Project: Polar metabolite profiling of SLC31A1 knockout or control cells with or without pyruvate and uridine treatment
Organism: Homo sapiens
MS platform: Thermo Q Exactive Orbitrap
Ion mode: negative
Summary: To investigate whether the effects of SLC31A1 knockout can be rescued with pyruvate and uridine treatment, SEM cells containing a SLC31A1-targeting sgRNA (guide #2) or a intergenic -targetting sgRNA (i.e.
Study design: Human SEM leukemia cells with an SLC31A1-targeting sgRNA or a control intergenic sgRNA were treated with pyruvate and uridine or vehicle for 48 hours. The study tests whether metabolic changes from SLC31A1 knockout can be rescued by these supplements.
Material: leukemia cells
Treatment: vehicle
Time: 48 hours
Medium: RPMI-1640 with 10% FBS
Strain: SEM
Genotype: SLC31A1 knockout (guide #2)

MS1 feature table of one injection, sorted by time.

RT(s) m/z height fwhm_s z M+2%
716 503.982 1.0e5 12 - -
716 231.015 1.0e5 6 - -
716 121.041 9.2e4 6 - -
716 605.073 9.2e4 3 - -
716 134.025 8.5e4 46 - -
718 338.990 6.3e5 16 1 -
718 197.999 4.7e5 18 - -
718 154.049 3.3e5 6 - -
718 136.041 2.6e5 320 - -
718 153.947 2.6e5 9 - -
718 168.984 2.1e5 20 - -
718 583.117 1.5e5 17 - -
718 96.009 1.5e5 178 - -
718 118.030 1.3e5 247 - -
718 497.079 1.1e5 45 - -
718 112.999 1.0e5 367 - -
718 150.002 1.0e5 108 - -
718 458.903 9.4e4 18 - -
718 168.013 7.8e4 8 - -
718 437.075 7.7e4 5 - -
719 321.047 4.1e5 26 1 -
720 212.003 4.7e5 139 - -
720 136.033 9.8e4 91 - -
720 230.986 7.6e4 6 - -
721 226.018 5.1e5 75 - -
721 154.004 4.9e5 15 - -
721 247.010 4.7e5 14 - -
721 604.072 2.1e5 11 - -
721 236.998 1.8e5 16 - -
721 185.009 1.7e5 17 - -
721 171.139 1.4e5 179 - -
721 182.994 1.1e5 9 - -
721 337.059 1.1e5 18 - -
721 265.020 1.1e5 12 - -
721 171.988 9.3e4 12 - -
721 181.992 8.4e4 21 - -
721 229.036 8.0e4 32 - -
723 453.089 7.8e5 52 1 -
723 357.047 1.6e5 14 1 -
723 189.021 1.4e5 18 - -
723 319.049 1.0e5 14 - -
723 145.051 9.9e4 142 - -
723 171.030 8.5e4 60 - -
723 135.945 8.4e4 8 - -
723 493.085 8.4e4 6 - -
723 115.040 8.2e4 342 - -
723 144.031 7.4e4 12 - -
723 363.057 7.3e4 9 - -
724 99.009 6.0e5 5 - -
724 449.094 1.3e5 21 - -
724 112.012 1.2e5 37 - -
724 599.112 1.1e5 38 - -
724 369.001 1.0e5 14 - -
724 274.057 8.9e4 14 1 -
724 169.008 7.5e4 68 - -
726 96.970 7.1e5 168 - -
726 469.084 2.4e5 18 - -
726 481.978 1.5e5 17 - -
726 154.050 1.2e5 9 - -
726 142.015 1.1e5 42 - -
726 187.098 7.3e4 29 - -
727 362.042 5.7e5 17 - -
727 485.023 8.3e4 12 - -
727 287.041 1.8e5 26 - -
727 493.064 9.5e4 15 - -
727 215.020 8.0e4 6 - -
729 173.009 1.4e6 18 1 -
729 263.041 2.1e5 26 - -
729 251.470 1.1e5 4 - -
729 219.015 8.5e4 23 - -
729 168.013 7.5e4 12 - -
730 461.058 8.9e5 17 1 -
730 304.079 6.3e5 11 1 -
730 286.069 1.8e5 11 1 -
730 71.014 1.7e5 332 - -
730 78.959 8.6e4 38 - -
732 259.046 6.0e5 25 - -
732 76.970 4.6e5 278 - -
732 257.031 3.8e5 16 1 -
732 217.036 2.8e5 21 - -
732 559.098 1.5e5 15 1 -
732 247.046 1.3e5 26 - -
732 219.051 1.3e5 22 - -
732 146.025 1.2e5 351 - -
732 193.036 9.4e4 34 - -
732 134.047 8.5e4 342 - -
732 249.062 8.1e4 17 - -
733 385.063 8.6e4 11 - -
733 339.058 8.6e5 18 - -
733 421.044 3.4e5 13 - -
733 237.025 1.9e5 15 - -
733 363.057 9.7e4 17 - -
733 288.036 9.0e4 15 - -
733 420.048 9.0e4 14 - -
733 439.075 8.1e4 37 1 48
733 241.036 7.3e4 25 - -
735 99.009 6.9e5 301 - -
735 291.036 2.8e5 57 1 -
735 108.004 2.8e5 17 - -
735 267.072 2.5e5 15 1 -
735 126.020 1.3e5 348 - -
735 115.077 9.6e4 350 - -
735 251.041 7.5e4 15 - -
736 307.031 4.6e5 13 1 -
736 340.061 1.1e5 14 - -
738 611.114 8.5e4 25 1 -
738 449.058 2.1e5 65 1 -
738 431.048 1.8e5 21 1 -
738 201.041 9.3e4 32 - -
738 345.047 7.7e4 30 - -
738 535.095 7.6e4 31 - -
739 378.049 3.1e5 30 - -
739 349.042 2.5e5 17 - -
739 565.106 1.2e5 66 1 -
739 317.052 1.1e5 31 - -
739 199.008 1.1e5 57 - -
739 389.074 9.3e4 21 - -
739 355.052 7.9e4 14 - -
741 403.053 1.4e5 23 1 -
741 112.988 2.6e5 49 - -
741 199.171 1.0e5 342 - -
741 377.053 8.3e4 25 - -
743 198.004 1.2e6 68 - -
743 141.020 2.2e5 37 - -
743 185.987 1.5e5 80 - -
743 533.079 1.5e5 26 - -
743 341.016 9.2e4 14 - -
743 422.089 7.5e4 11 - -
744 405.068 1.7e5 68 1 -
744 356.027 7.7e4 18 - -
744 229.977 2.5e5 65 - -
744 249.026 1.8e5 15 - -
744 97.030 7.7e4 32 - -
745 371.027 1.9e5 17 1 -
746 153.991 1.7e5 12 - -
746 197.978 1.1e5 20 - -
746 509.079 8.7e4 23 - -
748 312.037 3.8e5 15 1 -
749 87.009 5.3e5 151 - -
749 172.025 3.5e5 31 - -
749 341.074 1.7e5 34 1 -
749 171.103 8.9e4 339 - -
750 216.015 9.6e5 25 1 -
750 427.054 5.4e5 32 1 6
750 426.058 1.7e5 18 - -
750 391.053 1.5e5 36 - -
752 387.058 2.2e5 25 1 -
752 487.096 7.7e4 19 - -
753 261.025 5.1e5 31 - -
753 361.042 5.0e5 20 - -
753 451.074 3.2e5 43 - -
753 200.998 1.8e5 360 - -
753 339.047 1.4e5 15 - -
753 229.959 1.2e5 75 - -
753 437.058 1.0e5 20 - -
755 495.080 1.2e5 20 - -
755 153.991 1.1e5 17 - -
755 185.112 7.6e4 341 - -
758 353.037 3.1e5 14 1 -
758 309.047 1.7e5 29 - -
758 579.029 1.1e5 12 1 -
759 515.090 2.9e5 36 1 -
759 567.123 8.7e4 18 - -
759 381.032 1.7e5 14 - -
759 477.069 8.8e4 25 - -
759 505.064 8.5e4 13 - -
761 257.982 2.2e5 3 - -
761 391.033 1.6e5 9 - -
761 351.038 1.1e5 3 - -
761 187.966 3.9e5 15 - -
761 143.976 2.1e5 15 - -
761 235.046 7.4e4 31 - -
763 369.009 1.1e5 17 1 -
763 156.895 7.2e4 23 - -
764 231.051 1.4e5 17 - -
764 153.991 8.4e4 11 - -
766 285.026 1.6e5 22 - -
766 162.894 1.1e5 39 - -
766 143.072 8.1e4 55 - -
766 140.035 7.3e4 335 - -
767 116.983 1.0e6 17 - -
767 231.015 7.7e5 15 1 -
767 159.030 6.8e5 15 - -
767 245.030 3.8e5 16 1 -
767 189.041 1.1e5 40 - -
767 345.059 8.8e4 15 1 -
769 493.064 1.2e5 31 - -
769 240.871 8.3e4 20 - -
770 169.015 7.2e5 17 1 -
770 187.025 3.2e5 20 - -
770 139.004 1.1e5 72 - -
771 397.044 1.2e5 27 - -
772 303.036 3.5e5 28 1 -
772 157.014 2.7e5 22 - -
772 379.033 2.1e5 11 - -
772 581.101 9.1e4 45 - -
772 477.090 8.6e4 25 1 -
772 153.991 8.3e4 14 - -
773 297.047 9.9e4 20 - -
773 219.015 2.6e5 26 - -
773 210.986 1.3e5 17 - -
773 215.998 9.4e4 15 - -
775 142.999 2.8e5 76 - -
775 73.030 2.0e5 17 - -
775 537.106 1.5e5 31 - -
775 379.016 1.1e5 10 - -
775 339.047 9.6e4 15 - -
776 124.988 8.3e4 22 - -
778 317.016 8.2e4 35 - -
780 154.004 7.7e4 178 - -
783 307.031 4.7e5 17 - -
783 365.037 1.5e5 19 1 -
783 153.991 8.0e4 29 - -
784 659.094 1.4e5 12 1 -
784 370.956 1.0e5 25 1 -
786 292.978 1.5e5 17 1 -
786 140.983 1.4e5 14 - -
786 293.052 1.2e5 20 - -
786 148.986 8.1e4 20 - -
787 72.993 1.3e5 28 - -
789 367.053 2.4e5 25 - -
790 112.988 2.1e5 6 - -
792 319.031 5.7e5 20 1 -
793 343.031 1.2e5 22 - -
796 373.042 2.6e5 20 1 -
796 487.073 9.7e4 17 - -
796 265.020 7.7e4 17 - -
797 419.048 4.9e5 19 1 -
798 345.059 1.2e5 14 1 -
798 112.988 1.9e5 14 - -
799 364.028 8.6e4 14 - -
799 467.070 8.3e4 54 - -
800 240.052 5.0e5 11 1 -
800 110.025 3.8e5 519 - -
800 216.052 2.0e5 12 - -
800 159.528 1.8e5 11 - -
800 146.046 9.4e4 19 - -
800 172.062 8.4e4 14 - -
800 635.094 8.1e4 17 1 -
800 663.117 7.6e4 9 1 23
801 342.045 4.5e5 13 - -
801 355.052 1.2e5 14 1 -
802 289.020 3.7e5 17 - -
802 433.063 2.0e5 62 - -
802 437.058 1.9e5 19 1 -
803 275.041 1.5e6 17 1 -
803 286.021 8.5e4 14 - -
804 479.069 2.2e5 86 - -
807 129.019 1.3e6 71 - -
807 331.031 3.7e5 80 1 -
807 197.010 2.9e5 29 - -
807 435.079 2.6e5 60 - -
807 227.020 2.0e5 37 - -
809 273.025 2.2e5 20 1 -
809 424.055 8.9e4 14 1 -
818 259.010 2.0e5 17 1 -
820 153.113 7.4e4 22 - -
821 393.032 1.3e5 17 1 -
823 285.026 2.1e5 20 1 -
823 370.042 7.8e4 17 - -
823 369.009 7.2e4 14 - -
826 395.048 8.3e4 19 - -
827 271.010 2.0e5 16 1 -
829 121.041 8.2e4 338 - -
830 359.063 1.1e5 31 - -
831 463.074 7.6e4 45 - -
835 275.041 8.8e5 12 1 -
835 169.014 2.0e5 14 - -
835 112.988 1.8e5 8 - -
835 541.068 1.5e5 18 1 -
838 145.014 1.1e6 53 - -
838 237.125 1.0e5 333 - -
843 214.000 4.1e5 87 - -
843 178.060 1.5e5 26 - -
845 116.929 2.9e5 54 - -
845 195.087 2.9e5 26 - -
845 254.982 2.2e5 13 1 -
845 235.079 8.3e4 25 - -
846 131.083 7.4e5 22 1 -
846 183.113 7.3e5 22 - -
846 138.094 1.7e5 18 - -
846 205.095 7.6e4 26 - -
848 369.199 9.3e4 15 - -
849 445.063 1.1e5 22 - -
851 80.965 7.6e5 67 - -
852 257.982 1.6e5 3 - -
852 170.010 1.3e5 150 - -
855 194.906 2.2e5 112 - -
860 112.988 1.7e5 8 - -
867 507.064 1.1e5 40 - -
868 112.988 1.7e5 6 - -
869 373.042 1.0e5 14 - -
874 112.988 1.4e5 6 - -
874 254.982 9.7e4 15 - -
877 322.981 1.0e5 26 1 -
880 198.955 1.3e5 273 - -
882 129.019 1.1e6 22 - -
882 412.956 6.1e5 19 1 4
882 366.971 1.0e5 28 1 -
883 168.984 1.0e5 22 - -
885 275.041 1.7e5 12 1 -
885 444.948 1.2e5 20 1 17
885 378.989 8.6e4 19 - -
886 112.988 1.7e5 12 - -
886 238.892 9.4e4 19 - -
891 112.988 1.6e5 5 - -
893 417.068 1.6e5 87 - -
896 80.965 5.8e5 8 - -
896 112.988 1.5e5 5 - -
897 96.970 3.7e5 107 - -
900 503.049 1.2e5 12 1 16
900 258.921 2.0e5 210 - -
902 382.966 1.1e5 25 - -
903 80.965 6.3e5 39 - -
903 335.008 1.4e5 19 - -
903 228.999 1.3e5 14 - -
907 141.002 1.5e5 19 - -
908 479.069 1.2e5 37 - -
914 112.988 1.7e5 14 - -
917 129.020 1.0e6 36 - -
920 127.004 4.3e5 68 - -
930 89.024 5.8e5 47 - -
930 363.978 2.3e5 21 1 -
930 231.975 9.0e4 15 - -
933 406.903 1.5e5 176 - -
933 129.019 9.9e5 19 - -
933 112.988 1.4e5 5 - -
940 381.988 9.8e4 19 1 -
945 145.014 7.6e5 17 - -
948 298.914 8.4e4 168 - -
950 88.004 2.8e5 34 - -
953 80.965 5.8e5 9 - -
953 328.926 2.1e5 171 - -
953 135.945 9.8e4 276 - -
956 129.019 9.3e5 25 - -
956 119.035 8.1e4 12 - -
961 154.948 3.0e5 221 - -
961 533.059 8.2e4 20 1 -
964 145.014 7.3e5 19 - -
964 89.024 5.5e5 44 - -
969 172.958 7.4e5 216 - -
969 232.925 1.2e5 137 - -
970 80.965 6.0e5 14 - -
970 166.055 1.1e5 339 - -
973 129.019 8.6e5 6 - -
975 112.988 1.5e5 26 - -
980 119.035 7.7e4 28 - -
983 127.004 3.5e5 8 - -
984 145.014 7.7e5 14 - -
984 357.011 9.0e4 12 - -
989 173.958 8.5e4 146 - -
994 129.019 9.1e5 19 - -
994 80.965 6.5e5 23 - -
994 127.004 3.9e5 11 - -
995 145.014 7.3e5 8 - -
995 128.035 7.2e5 16 - -
995 88.004 2.8e5 64 - -
1001 250.948 1.6e5 169 - -
1003 96.970 2.8e5 11 - -
1004 89.024 5.4e5 9 - -
1009 80.965 6.0e5 11 - -
1012 128.035 7.3e5 26 - -
1012 145.014 7.3e5 17 - -
1012 96.977 1.1e5 11 - -
1017 129.019 8.5e5 9 - -
1017 96.970 2.7e5 6 - -
1020 94.993 2.4e5 104 - -
1023 96.977 1.1e5 12 - -
1025 129.019 9.0e5 19 - -
1026 145.014 7.4e5 14 - -
1026 80.965 6.2e5 12 - -
1026 96.970 3.0e5 12 - -
1028 154.960 1.1e5 132 - -
1028 314.886 9.5e4 128 - -
1034 89.024 5.4e5 9 - -
1034 99.009 4.4e5 22 - -
1035 365.994 1.2e5 26 - -
1036 128.035 7.1e5 6 - -
1037 172.971 1.1e5 168 - -
1043 254.919 1.1e5 106 - -
1045 129.020 8.1e5 9 - -
1045 80.965 5.8e5 17 - -
1045 88.004 2.6e5 33 - -
1046 94.993 2.7e5 41 - -
1046 180.958 1.0e5 145 1 -
1048 244.906 1.0e5 18 - -
1048 246.930 9.2e4 53 1 -
1051 416.842 7.7e4 8 - -
1053 128.035 7.2e5 143 - -
1053 145.014 6.9e5 46 - -
1053 127.004 3.5e5 33 - -
1054 89.024 5.4e5 30 - -
1054 99.009 4.1e5 104 - -
1056 80.012 8.6e5 6 - -
1057 140.978 5.5e5 6 - -
1059 82.974 2.3e5 6 - -
1059 162.953 1.5e5 5 - -
1059 860.721 1.0e5 6 - -
1059 838.731 7.4e4 6 - -
1060 898.211 1.1e5 7 - -
